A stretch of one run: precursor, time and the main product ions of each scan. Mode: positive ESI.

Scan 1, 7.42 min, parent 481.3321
mzs = [85.1026, 89.0588, 95.0872, 109.1011, 120.0818, 133.0851, 177.1125, 188.0993, 206.1073, 283.2635, 284.2661, 285.2702, 468.1976, 479.3366]
intensities = [11, 14, 5, 12, 6, 15, 6, 7, 6, 100, 28, 5, 6, 49]

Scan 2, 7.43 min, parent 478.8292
mzs = [89.0575, 133.0851, 166.0905, 177.1089, 179.0680, 179.1302, 217.1937, 235.2020, 239.2381, 255.2338, 283.2638, 284.2652, 285.2002, 343.2900]
intensities = [6, 30, 8, 7, 7, 6, 7, 5, 12, 6, 100, 10, 5, 5]

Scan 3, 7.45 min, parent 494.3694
mzs = [111.1189, 133.0849, 188.1606, 255.2318, 256.2381, 283.2630, 313.1635, 407.1513, 435.3077, 436.3118, 449.3625, 450.3448, 455.3462, 494.3723]
intensities = [2, 6, 2, 100, 22, 12, 3, 2, 5, 3, 2, 3, 2, 14]

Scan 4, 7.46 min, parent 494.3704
mzs = [109.0997, 111.0477, 126.1311, 255.2320, 256.2360, 283.2332, 283.2654, 285.2712, 375.2904, 449.3549, 476.9671, 494.3697]
intensities = [3, 2, 2, 100, 20, 2, 11, 2, 5, 3, 2, 17]

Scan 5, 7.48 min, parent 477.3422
mzs = [133.0851, 139.0654, 149.0962, 169.1247, 177.1667, 189.1701, 255.2293, 256.2342, 265.1691, 283.2631, 284.2789, 303.9743, 443.3535, 471.3377]
intensities = [12, 6, 6, 6, 6, 6, 100, 19, 6, 29, 8, 7, 8, 9]

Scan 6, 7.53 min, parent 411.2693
mzs = [109.0999, 123.0834, 134.1063, 143.0772, 161.1298, 197.1086, 198.1168, 213.1134, 253.1172, 268.1851, 283.2135, 393.2881, 409.2982, 411.2704]
intensities = [10, 8, 11, 10, 11, 14, 34, 11, 9, 11, 9, 17, 12, 100]

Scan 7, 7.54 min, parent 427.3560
mzs = [83.0869, 149.0980, 149.1281, 163.1129, 165.0906, 176.0808, 177.0899, 191.1078, 205.1215, 217.1988, 219.1386, 409.3429, 425.2904, 427.3608]
intensities = [10, 5, 4, 7, 100, 5, 6, 22, 12, 7, 5, 6, 31, 81]

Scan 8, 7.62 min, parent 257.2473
mzs = [87.0467, 89.0613, 95.0847, 97.1031, 101.0575, 117.0935, 123.1079, 131.1046, 163.1475, 173.1599, 195.8154, 215.1946, 255.1963, 257.2495]
intensities = [8, 12, 9, 25, 14, 19, 8, 9, 9, 14, 13, 8, 9, 100]

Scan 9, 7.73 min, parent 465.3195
mzs = [83.0844, 147.1194, 165.0925, 177.0338, 189.1316, 215.1789, 247.1756, 255.2267, 283.2678, 345.2633, 405.2931, 406.2977, 427.3606, 465.3181]
intensities = [8, 8, 18, 8, 11, 8, 8, 17, 11, 16, 54, 20, 22, 100]

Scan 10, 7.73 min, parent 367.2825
mzs = [85.0622, 93.0688, 118.0869, 121.1038, 125.0898, 133.0976, 147.1162, 161.0963, 163.1475, 168.9678, 204.1819, 313.2170, 365.2911, 367.2821]
intensities = [8, 8, 8, 7, 7, 9, 11, 10, 8, 10, 8, 10, 14, 100]

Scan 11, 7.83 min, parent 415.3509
mzs = [104.0503, 110.9051, 150.0560, 151.0741, 152.0806, 165.0944, 166.0930, 177.0829, 202.0994, 239.2267, 245.1674, 309.2809, 310.2839, 311.2843]
intensities = [5, 5, 8, 25, 5, 9, 5, 5, 5, 6, 6, 100, 33, 9]

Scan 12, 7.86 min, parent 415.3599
mzs = [95.0857, 111.1223, 123.0808, 123.1163, 151.0756, 152.0782, 165.0938, 177.0915, 191.1070, 205.1221, 239.2285, 263.2779, 309.2784, 415.3575]
intensities = [3, 4, 5, 3, 100, 11, 6, 4, 18, 11, 3, 3, 27, 10]

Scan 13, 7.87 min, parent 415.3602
mzs = [119.0885, 150.0549, 151.0754, 152.0803, 153.0801, 165.0921, 177.0912, 191.1071, 192.1125, 205.1290, 309.2770, 310.2868, 413.3524, 415.3578]
intensities = [2, 3, 100, 8, 3, 3, 7, 15, 4, 5, 10, 2, 2, 9]

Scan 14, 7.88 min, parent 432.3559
mzs = [98.9824, 150.0677, 151.0757, 152.0807, 177.0923, 191.1062, 192.1184, 309.1875, 309.2836, 355.2913, 413.3425, 414.3509, 415.3509, 432.3601]
intensities = [9, 7, 33, 18, 5, 12, 7, 5, 10, 6, 6, 100, 27, 8]

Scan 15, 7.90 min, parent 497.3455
mzs = [89.0614, 103.0400, 133.0873, 157.0968, 171.1381, 191.0917, 199.1664, 227.1991, 227.2408, 283.2604, 312.3046, 469.2479, 470.1207, 497.3446]
intensities = [5, 6, 7, 4, 10, 4, 4, 16, 4, 5, 4, 4, 4, 100]

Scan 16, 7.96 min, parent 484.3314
mzs = [85.0988, 89.0630, 97.1012, 166.0910, 171.1309, 173.1556, 193.0997, 231.2094, 267.2802, 311.2939, 312.3038, 464.3977, 481.3512, 482.3953]
intensities = [5, 14, 7, 5, 7, 8, 5, 5, 9, 100, 22, 8, 13, 15]

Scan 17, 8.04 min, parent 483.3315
mzs = [147.1177, 177.1136, 201.0673, 214.1535, 239.1469, 285.2669, 310.2952, 311.2932, 337.7307, 463.3684, 463.4070, 464.3985, 481.3483, 483.3319]
intensities = [2, 1, 1, 2, 1, 2, 1, 3, 1, 1, 6, 2, 4, 100]

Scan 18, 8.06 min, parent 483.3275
mzs = [131.0885, 140.1099, 151.0955, 177.1106, 205.1935, 213.1576, 266.7338, 285.2763, 308.3077, 429.3740, 463.3513, 463.3977, 481.3646, 483.3321]
intensities = [3, 4, 3, 3, 3, 3, 3, 3, 4, 3, 3, 4, 7, 100]

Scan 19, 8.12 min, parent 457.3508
mzs = [113.0959, 137.1311, 179.1888, 219.1856, 309.2715, 311.2618, 311.2959, 312.2993, 355.3475, 387.2154, 396.3289, 398.3626, 454.3217, 457.3499]
intensities = [7, 7, 8, 9, 7, 10, 100, 32, 7, 7, 8, 7, 10, 83]

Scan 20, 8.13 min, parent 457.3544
mzs = [81.0718, 101.0629, 111.1065, 133.0886, 173.0156, 179.0432, 189.1539, 202.1685, 213.1372, 229.0466, 311.2943, 312.2974, 356.6823, 439.3504]
intensities = [9, 8, 8, 11, 7, 8, 8, 11, 8, 7, 100, 25, 9, 12]

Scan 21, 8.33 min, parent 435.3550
mzs = [89.0633, 95.0938, 98.0115, 98.9828, 116.9933, 166.9850, 177.1617, 267.1767, 289.1970, 299.1213, 311.2945, 312.2960, 433.2617, 433.2946]
intensities = [9, 8, 10, 100, 14, 10, 10, 14, 9, 14, 16, 17, 9, 16]

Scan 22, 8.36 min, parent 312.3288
mzs = [83.0871, 98.1039, 99.1143, 113.1351, 185.1280, 201.1616, 203.8232, 205.1934, 243.2250, 270.2835, 285.2726, 293.2899, 294.0332, 312.3285]
intensities = [7, 5, 5, 5, 3, 6, 4, 4, 6, 4, 5, 11, 4, 100]

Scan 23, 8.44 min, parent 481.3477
mzs = [76.9403, 119.0890, 161.1361, 175.1068, 215.1474, 233.1865, 255.2271, 283.2614, 402.2143, 463.4083, 467.3316, 479.3669, 479.4364, 481.3529]
intensities = [5, 3, 3, 3, 3, 3, 3, 7, 3, 3, 3, 4, 4, 100]

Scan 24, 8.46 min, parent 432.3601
mzs = [98.9841, 133.1024, 152.0856, 164.0790, 176.0811, 189.0896, 191.1077, 192.1082, 197.0134, 218.1304, 254.1894, 260.1727, 283.2618, 432.3607]
intensities = [63, 10, 17, 25, 10, 22, 100, 31, 10, 11, 10, 12, 13, 70]

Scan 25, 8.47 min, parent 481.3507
mzs = [89.0586, 123.0785, 153.0586, 171.1323, 209.1030, 227.2029, 283.2639, 343.3332, 414.3537, 419.3657, 433.3945, 434.2889, 461.3970, 481.3504]
intensities = [2, 2, 2, 2, 2, 3, 2, 2, 2, 2, 2, 2, 2, 100]

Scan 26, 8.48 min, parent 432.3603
mzs = [98.9837, 151.0772, 152.0835, 163.1130, 164.0820, 164.1168, 175.0737, 189.0901, 191.1072, 192.1142, 283.2681, 284.2719, 414.3569, 432.3593]
intensities = [49, 16, 12, 6, 22, 7, 8, 15, 79, 8, 7, 7, 11, 100]

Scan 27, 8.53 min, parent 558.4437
mzs = [87.0435, 117.0898, 175.1319, 555.3875, 556.3182, 556.3901, 558.4444]
intensities = [2, 4, 2, 100, 2, 61, 17]

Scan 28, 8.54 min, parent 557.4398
mzs = [117.0929, 555.3869, 557.4388]
intensities = [4, 100, 56]

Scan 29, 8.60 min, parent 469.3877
mzs = [227.1943, 248.1292, 255.2321, 270.2410, 271.2523, 291.2104, 303.0349, 323.2704, 342.2861, 368.2269, 411.3358, 466.2545, 467.3359, 469.3873]
intensities = [2, 2, 2, 10, 2, 2, 2, 2, 2, 2, 1, 3, 51, 100]

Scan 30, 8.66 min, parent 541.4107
mzs = [87.0419, 91.0562, 147.1182, 227.2017, 282.2783, 283.2766, 298.2682, 300.0606, 311.2991, 425.3091, 502.3223, 538.5459, 539.3925, 541.4070]
intensities = [6, 4, 6, 7, 4, 8, 4, 5, 5, 4, 4, 4, 13, 100]

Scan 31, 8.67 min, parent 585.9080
mzs = [85.0691, 117.0909, 177.1620, 199.1339, 199.1676, 227.2010, 228.2045, 255.2347, 309.2776, 334.2466, 345.3535, 465.3860, 583.9409, 585.9105]
intensities = [5, 8, 6, 22, 6, 100, 12, 8, 19, 5, 12, 6, 5, 17]

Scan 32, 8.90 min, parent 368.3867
mzs = [88.0747, 90.0585, 160.0687, 203.1497, 204.9003, 218.1978, 222.0901, 228.2308, 257.1341, 316.2730, 326.3411, 366.2994, 366.3331, 368.3873]
intensities = [6, 4, 7, 6, 6, 6, 5, 6, 5, 7, 9, 6, 7, 100]

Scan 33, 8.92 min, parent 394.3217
mzs = [181.0984, 182.1081, 194.1110, 195.1188, 197.1316, 210.1388, 211.1425, 249.1630, 251.1811, 267.1734, 376.3162, 377.3168, 392.3361, 394.3194]
intensities = [18, 14, 12, 27, 12, 21, 11, 20, 100, 14, 58, 45, 30, 15]

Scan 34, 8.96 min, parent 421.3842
mzs = [98.9890, 119.0482, 131.0624, 149.0217, 159.1039, 184.1186, 201.1648, 203.0951, 267.2085, 268.2070, 337.2837, 407.3361, 419.3302, 421.3858]
intensities = [26, 22, 28, 24, 28, 24, 27, 24, 29, 23, 38, 23, 42, 100]

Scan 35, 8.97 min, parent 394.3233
mzs = [120.0847, 144.0925, 159.1135, 167.0849, 173.0942, 195.1207, 197.1353, 209.1320, 210.1355, 243.1649, 249.1657, 251.1779, 376.3086, 392.3329]
intensities = [10, 19, 11, 10, 33, 19, 14, 13, 16, 10, 15, 100, 19, 67]

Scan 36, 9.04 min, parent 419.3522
mzs = [97.1033, 141.0563, 147.1185, 152.0785, 153.0544, 159.1144, 165.1626, 180.1017, 203.1777, 208.1199, 227.1987, 293.1936, 337.2862, 419.3481]
intensities = [6, 11, 8, 8, 100, 8, 7, 7, 6, 6, 10, 6, 7, 74]

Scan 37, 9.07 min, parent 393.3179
mzs = [127.1498, 161.1343, 172.1124, 195.1133, 199.1656, 224.1427, 226.1738, 253.1611, 255.1454, 268.1806, 283.2471, 336.0867, 380.1206, 393.3165]
intensities = [13, 11, 12, 15, 10, 12, 10, 12, 14, 46, 12, 10, 12, 100]

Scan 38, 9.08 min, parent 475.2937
mzs = [85.0991, 98.9848, 147.1176, 251.0465, 252.0517, 267.1711, 363.1811, 419.1738, 419.2324, 422.8982, 435.3601, 456.7728, 473.2745, 475.2987]
intensities = [5, 100, 4, 15, 4, 14, 12, 4, 4, 4, 12, 4, 8, 7]

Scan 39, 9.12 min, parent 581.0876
mzs = [95.0847, 117.0915, 141.1678, 176.1390, 227.2010, 228.2023, 255.2332, 256.2378, 282.2777, 284.3012, 303.2261, 564.5273, 578.4208, 578.5027]
intensities = [28, 49, 15, 18, 100, 50, 21, 21, 24, 31, 15, 20, 29, 32]

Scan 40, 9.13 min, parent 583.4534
mzs = [117.0919, 175.1322, 215.1391, 233.1823, 244.1682, 283.2704, 347.3883, 564.5179, 580.3813, 580.4890, 580.8967, 581.4019, 581.4519, 583.4541]
intensities = [11, 11, 9, 13, 15, 9, 7, 12, 19, 8, 15, 9, 21, 100]

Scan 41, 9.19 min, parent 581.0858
mzs = [99.1193, 206.0293, 215.1471, 227.1999, 229.2062, 323.3094, 344.2826, 345.7234, 372.2503, 561.4794, 578.4093, 578.4915, 578.5252, 579.5114]
intensities = [22, 19, 46, 100, 20, 19, 25, 21, 24, 23, 32, 34, 29, 45]

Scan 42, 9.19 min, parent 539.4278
mzs = [252.2729, 254.2483, 270.2774, 282.2810, 284.2903, 299.3066, 300.2854, 506.4942, 522.4875, 524.5023, 536.4952, 536.8668, 537.5257, 539.4272]
intensities = [14, 19, 23, 69, 22, 12, 14, 18, 22, 89, 12, 14, 46, 100]

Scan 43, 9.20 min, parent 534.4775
mzs = [89.0598, 122.1071, 198.9077, 199.1686, 227.1991, 228.2018, 255.2249, 256.2646, 262.2620, 282.2823, 367.3565, 421.3714, 531.3907, 532.3969]
intensities = [23, 8, 12, 13, 100, 10, 7, 10, 8, 49, 10, 10, 26, 16]

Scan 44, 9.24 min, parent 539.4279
mzs = [97.0996, 215.1826, 228.2117, 230.2105, 252.2639, 255.2095, 282.2828, 299.3003, 311.2972, 506.4925, 522.4817, 524.4957, 536.5027, 539.4296]
intensities = [6, 4, 5, 3, 6, 4, 15, 7, 4, 3, 5, 8, 5, 100]

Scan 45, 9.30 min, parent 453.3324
mzs = [98.9846, 103.0736, 155.0111, 187.0365, 188.0385, 188.1638, 239.1428, 249.2264, 267.1697, 411.2651, 434.3895, 436.3815, 451.3960, 453.3353]
intensities = [60, 7, 7, 100, 8, 7, 7, 7, 8, 7, 8, 9, 16, 65]

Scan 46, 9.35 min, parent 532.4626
mzs = [171.1409, 199.1668, 201.1729, 227.2001, 228.2047, 228.7487, 229.2023, 255.2347, 269.1545, 283.2640, 339.3222, 515.4530, 529.3977, 532.4676]
intensities = [6, 5, 3, 100, 19, 3, 3, 9, 4, 14, 4, 5, 4, 8]

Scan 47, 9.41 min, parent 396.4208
mzs = [99.0808, 109.0977, 120.0834, 121.1022, 185.1289, 199.0777, 228.2274, 231.0572, 234.7557, 237.1518, 239.1068, 377.3230, 394.2940, 396.4249]
intensities = [8, 10, 10, 8, 8, 8, 8, 12, 8, 8, 10, 9, 8, 100]

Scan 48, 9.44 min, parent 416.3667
mzs = [123.0798, 150.0665, 151.0752, 152.0803, 163.0796, 164.0817, 177.0925, 189.1276, 191.1056, 205.1271, 330.3144, 387.3888, 392.2686, 416.3671]
intensities = [6, 12, 65, 18, 8, 11, 6, 6, 7, 4, 6, 4, 5, 100]

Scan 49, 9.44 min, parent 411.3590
mzs = [95.0858, 97.0646, 109.0677, 110.0681, 169.0919, 177.0855, 203.1398, 208.2152, 217.1575, 241.2098, 300.2460, 313.9359, 337.2880, 411.3644]
intensities = [6, 7, 11, 6, 5, 6, 5, 5, 4, 6, 6, 8, 5, 100]

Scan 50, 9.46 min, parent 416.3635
mzs = [122.0699, 123.0774, 150.0672, 151.0758, 152.0793, 165.0929, 177.0876, 191.1075, 192.1110, 205.1212, 387.3265, 414.3129, 414.4042, 416.3664]
intensities = [3, 6, 8, 61, 4, 6, 6, 22, 4, 3, 4, 3, 4, 100]

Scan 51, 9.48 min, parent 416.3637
mzs = [121.1051, 122.0689, 150.0678, 151.0760, 156.0640, 162.0685, 165.0929, 175.0983, 177.0863, 191.1073, 191.1738, 205.1293, 392.2584, 416.3651]
intensities = [2, 2, 24, 68, 3, 2, 2, 3, 6, 26, 2, 2, 3, 100]

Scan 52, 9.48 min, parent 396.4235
mzs = [110.1089, 131.0572, 144.1391, 158.0954, 178.1670, 183.1038, 195.1248, 199.0823, 215.1797, 256.2556, 297.2642, 299.1412, 394.3374, 396.4236]
intensities = [5, 6, 6, 5, 5, 5, 13, 6, 6, 6, 7, 6, 8, 100]

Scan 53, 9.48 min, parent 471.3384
mzs = [87.0432, 104.9951, 132.0771, 157.0607, 171.1722, 197.1315, 213.1650, 283.1751, 297.1846, 315.2105, 457.3676, 468.4034, 469.3842, 471.3335]
intensities = [13, 31, 8, 14, 12, 7, 8, 8, 11, 9, 6, 6, 14, 100]

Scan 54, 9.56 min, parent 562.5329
mzs = [137.1371, 264.2673, 265.2662, 299.3091, 301.2029, 310.3166, 311.3096, 515.3211, 516.3165, 544.5062, 545.5086, 559.3854, 560.3683, 560.3911]
intensities = [34, 100, 21, 20, 21, 59, 21, 41, 22, 35, 50, 99, 30, 42]

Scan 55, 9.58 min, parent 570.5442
mzs = [227.2121, 264.2817, 266.2867, 280.2966, 284.2963, 285.2989, 534.5343, 550.5217, 551.5215, 552.5347, 553.5484, 568.4157, 568.5251, 570.5521]
intensities = [17, 17, 18, 22, 62, 18, 38, 37, 17, 64, 47, 22, 17, 100]

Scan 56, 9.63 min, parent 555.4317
mzs = [87.0469, 115.1061, 123.0877, 133.0869, 203.1258, 237.2281, 264.2706, 312.2554, 313.2554, 326.2679, 330.2693, 536.5021, 552.6347, 555.4317]
intensities = [33, 11, 11, 15, 21, 13, 12, 100, 24, 18, 24, 16, 16, 62]

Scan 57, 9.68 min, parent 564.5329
mzs = [227.2009, 255.2331, 266.2838, 282.2818, 284.2947, 310.3156, 516.3122, 528.5426, 546.5162, 547.5206, 550.5135, 561.3177, 562.3207, 564.5316]
intensities = [27, 71, 28, 28, 44, 28, 20, 26, 54, 33, 45, 78, 47, 100]

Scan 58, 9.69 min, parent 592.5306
mzs = [95.0816, 227.1971, 228.2048, 255.2322, 256.2336, 285.2698, 310.3035, 487.3558, 556.4475, 573.5229, 589.4369, 590.4274, 590.4805, 592.5234]
intensities = [12, 24, 7, 13, 17, 8, 6, 7, 9, 7, 9, 8, 8, 100]

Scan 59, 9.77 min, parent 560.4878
mzs = [124.0875, 145.0826, 159.1226, 175.1301, 227.2024, 228.2056, 245.9521, 255.2317, 256.2353, 266.2830, 469.3035, 515.3303, 516.3272, 546.2435]
intensities = [14, 5, 5, 5, 100, 19, 6, 91, 17, 7, 6, 9, 6, 5]

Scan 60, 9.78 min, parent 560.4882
mzs = [123.1135, 124.0890, 130.1584, 170.1986, 227.2009, 228.2046, 255.2308, 256.2317, 262.2645, 266.2831, 283.2618, 543.4865, 546.5339, 557.3729]
intensities = [4, 19, 4, 4, 100, 23, 98, 16, 4, 4, 8, 5, 6, 5]

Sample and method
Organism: Homo sapiens
Instrument: maXis impact HD
Preparation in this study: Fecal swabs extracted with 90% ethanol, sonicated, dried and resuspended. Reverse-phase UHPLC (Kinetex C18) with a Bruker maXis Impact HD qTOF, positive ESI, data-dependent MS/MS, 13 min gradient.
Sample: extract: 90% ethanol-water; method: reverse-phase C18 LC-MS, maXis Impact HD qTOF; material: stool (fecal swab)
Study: American Gut Phase 1 - Metabolomics
Repository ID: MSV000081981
